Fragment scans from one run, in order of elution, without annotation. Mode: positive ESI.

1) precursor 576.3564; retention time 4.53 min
#m/z интенсивность
467.2768 172
447.2769 209
410.2549 263
405.2326 559
404.7310 1000
391.2347 296
390.7339 627
342.2067 434
231.1730 396
211.1464 199
183.1511 389
155.0837 308
86.0985 346
70.0675 178

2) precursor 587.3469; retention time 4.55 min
#m/z интенсивность
587.3458 1000
540.2773 60
538.3165 209
537.8109 200
481.2718 73
458.2627 61
344.6858 55
245.1297 61
217.1378 108
197.1305 56
183.1459 85
169.1347 95
155.0806 87
136.0769 58

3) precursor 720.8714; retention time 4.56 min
#m/z интенсивность
623.3240 186
535.2770 110
495.2289 224
424.1917 329
405.2188 139
315.2057 104
262.1291 109
261.1259 618
234.1331 190
233.1310 1000
200.1414 111
187.1098 380
136.0774 152
129.1040 285

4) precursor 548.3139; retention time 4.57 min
#m/z интенсивность
503.2730 149
502.2703 512
474.2783 150
340.2108 200
339.2066 973
277.1585 163
264.1363 167
249.1614 430
219.1360 155
211.1461 498
184.1540 141
183.1513 628
136.0766 1000
86.0988 163

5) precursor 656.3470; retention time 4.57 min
#m/z интенсивность
427.1863 318
426.1812 1000
398.1872 113
341.2188 115
315.1499 229
309.1227 115
298.1238 585
297.1235 510
271.1309 151
270.1270 374
183.1141 164
130.0673 288
101.0735 201
84.0467 134

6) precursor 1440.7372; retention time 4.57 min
#m/z интенсивность
1440.7352 1000
883.4550 78
809.4366 74
755.3459 60
632.3174 143
623.3307 262
604.3193 67
495.2312 254
493.2471 62
469.2491 126
424.1898 176
315.2020 87
261.1249 137
233.1313 183

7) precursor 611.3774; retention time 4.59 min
#m/z интенсивность
496.7999 308
496.2959 452
440.2523 475
439.7525 770
391.7275 590
391.2272 1000
377.7270 335
377.2275 632
317.6912 295
269.1634 289
231.1729 601
211.1476 253
183.1509 339
86.0995 326

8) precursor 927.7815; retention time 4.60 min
#m/z интенсивность
880.4178 98
826.3716 119
718.3395 106
713.2782 84
605.2601 152
416.2400 163
415.2389 1000
318.1823 147
212.1037 155
211.1457 385
205.0993 144
188.0735 365
183.1515 518
159.0938 116

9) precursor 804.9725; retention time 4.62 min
#m/z интенсивность
739.9261 411
739.4238 336
710.4009 431
690.3897 362
689.8890 363
625.8595 285
468.7885 283
412.7495 265
412.2480 409
355.7040 371
315.1487 726
298.1208 392
242.1520 277
159.0935 1000

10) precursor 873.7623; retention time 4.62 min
#m/z интенсивность
719.3507 271
718.3467 615
690.3510 203
605.2625 353
534.2256 219
416.2412 294
415.2387 1000
318.1845 224
212.1053 312
211.1461 469
205.0995 479
188.0724 864
183.1513 710
159.0937 223

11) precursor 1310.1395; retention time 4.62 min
#m/z интенсивность
1310.1388 1000
929.4466 74
719.3469 153
718.3469 497
690.3552 163
647.3118 71
606.2654 89
605.2623 249
546.2770 90
534.2280 98
416.2418 148
415.2378 568
211.1465 136
183.1522 69

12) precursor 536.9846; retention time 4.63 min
#m/z интенсивность
414.2495 162
412.7463 127
412.2476 190
355.7030 218
327.2164 202
315.1499 172
298.1219 180
242.1565 387
160.0969 188
159.0926 1000
130.0667 500
101.0727 159
86.0988 246
84.0464 155

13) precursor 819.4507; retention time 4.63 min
#m/z интенсивность
819.4545 645
816.9653 353
816.4660 817
815.9636 558
541.2875 317
470.2448 176
410.2413 186
342.1860 234
339.2050 278
337.2281 160
245.1337 254
244.1324 1000
183.1512 191
147.0767 185

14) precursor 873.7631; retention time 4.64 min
#m/z интенсивность
719.3514 231
718.3487 589
690.3525 207
605.2628 288
534.2232 271
416.2423 256
415.2372 922
212.1034 252
211.1470 537
205.0991 463
188.0726 1000
183.1497 778
159.0927 241
70.0680 199

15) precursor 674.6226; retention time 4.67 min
#m/z интенсивность
479.2857 168
478.2827 639
393.2419 220
366.1989 205
365.1971 1000
363.1825 187
347.1866 238
314.1745 769
251.1528 224
223.1583 171
217.1206 839
211.1464 306
183.1514 352
110.0730 469

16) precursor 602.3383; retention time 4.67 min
#m/z интенсивность
585.3264 200
407.2152 145
406.7126 268
403.1805 478
371.6961 168
371.1944 386
307.1640 171
293.1653 302
272.1381 142
245.1894 286
233.1690 153
120.0823 1000
101.0720 190
86.0986 210

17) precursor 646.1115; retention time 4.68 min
#m/z интенсивность
574.3783 382
365.2396 238
364.2401 721
314.1737 785
252.1541 296
251.1534 1000
235.1242 225
234.1272 274
223.1588 268
217.1200 486
211.1460 386
183.1510 386
166.0631 320
110.0730 278

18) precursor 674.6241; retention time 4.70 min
#m/z интенсивность
479.2850 170
478.2847 448
393.2436 234
366.2001 237
365.1986 1000
363.1838 188
347.1865 191
314.1747 785
251.1537 232
223.1581 249
217.1215 743
211.1472 252
183.1524 288
110.0728 470

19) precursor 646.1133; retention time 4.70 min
#m/z интенсивность
574.3788 301
376.2036 221
365.2419 184
364.2375 692
314.1749 481
251.1536 1000
234.1258 236
223.1593 272
217.1215 604
211.1496 332
183.1518 448
166.0638 222
110.0737 212
86.0996 197

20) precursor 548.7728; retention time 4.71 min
#m/z интенсивность
410.2457 136
373.1122 196
355.0999 286
345.1161 244
339.2070 375
327.1064 278
325.0890 199
297.0943 134
278.1316 107
228.1738 105
183.1525 213
121.0859 108
120.0828 1000
101.0731 113

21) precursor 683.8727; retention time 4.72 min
#m/z интенсивность
613.3214 598
480.7507 259
480.2491 324
407.2165 431
406.7142 876
403.1808 392
371.6969 410
371.1942 873
295.1703 523
293.1671 278
182.0845 304
136.0778 253
120.0829 1000
86.0989 369

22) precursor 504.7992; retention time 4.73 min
#m/z интенсивность
502.2718 146
474.2782 88
340.2112 111
339.2069 644
292.1330 102
264.1380 178
249.1633 281
247.1104 90
228.1746 155
211.1466 303
183.1522 497
137.0813 126
136.0777 1000
86.0993 187

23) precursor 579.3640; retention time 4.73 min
#m/z интенсивность
479.2884 139
478.2849 555
450.2897 118
393.2424 185
366.2000 204
365.1986 1000
347.1880 224
260.1635 333
251.1541 198
211.1468 216
183.1504 211
147.0790 716
130.0521 504
110.0729 281

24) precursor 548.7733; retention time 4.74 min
#m/z интенсивность
373.1105 181
355.1007 294
345.1163 332
339.2100 363
337.0910 125
327.1048 270
325.0905 216
279.1760 200
278.1336 131
211.1476 105
183.1527 200
132.1045 133
120.0826 1000
101.0728 125

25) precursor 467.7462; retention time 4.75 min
#m/z интенсивность
410.2457 173
344.1324 109
340.2103 108
339.2080 499
247.0787 154
219.0834 445
211.1474 337
183.1525 777
171.0790 638
132.1041 148
121.0858 120
120.0831 1000
101.0731 110
86.0989 137

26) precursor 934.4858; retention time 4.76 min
#m/z интенсивность
934.4846 380
803.3888 314
689.4163 289
688.4133 684
657.3193 279
656.3173 717
585.2792 267
478.2736 271
410.2464 500
344.1328 379
340.2112 206
339.2081 1000
211.1473 218
183.1525 275

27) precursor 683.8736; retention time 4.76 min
#m/z интенсивность
613.3215 417
567.3513 406
511.3141 405
510.8107 779
406.7121 467
404.7340 494
371.1960 526
231.1743 982
213.1620 332
211.1465 467
185.1674 1000
183.1499 570
120.0829 760
86.0989 795

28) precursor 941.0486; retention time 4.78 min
#m/z интенсивность
941.0490 1000
932.0438 679
931.5412 620
914.5336 483
914.0314 814
913.5300 800
441.3163 732
384.1467 723
366.1366 873
348.1255 644
338.1410 584
336.1259 631
308.1299 510
231.1740 574

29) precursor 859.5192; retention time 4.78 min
#m/z интенсивность
859.5193 1000
851.5162 279
851.0156 434
850.5137 393
731.4670 454
730.9657 481
615.8826 293
441.3153 305
437.2126 271
258.1130 610
231.1746 281
230.1178 478
197.1319 328
169.1370 476

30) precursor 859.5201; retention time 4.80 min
#m/z интенсивность
859.5198 1000
851.0154 460
850.5132 427
731.4678 499
730.9657 528
615.8824 349
441.3158 424
437.2136 392
258.1131 825
240.1022 366
231.1746 427
230.1178 752
197.1321 544
169.1371 814

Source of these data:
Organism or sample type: Bos taurus (cow) with fermenting bacteria
Mass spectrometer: maXis
Method: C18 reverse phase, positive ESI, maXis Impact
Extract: ethanol-water (19:1)
Material: yogurt
Brand: Kroger
Project: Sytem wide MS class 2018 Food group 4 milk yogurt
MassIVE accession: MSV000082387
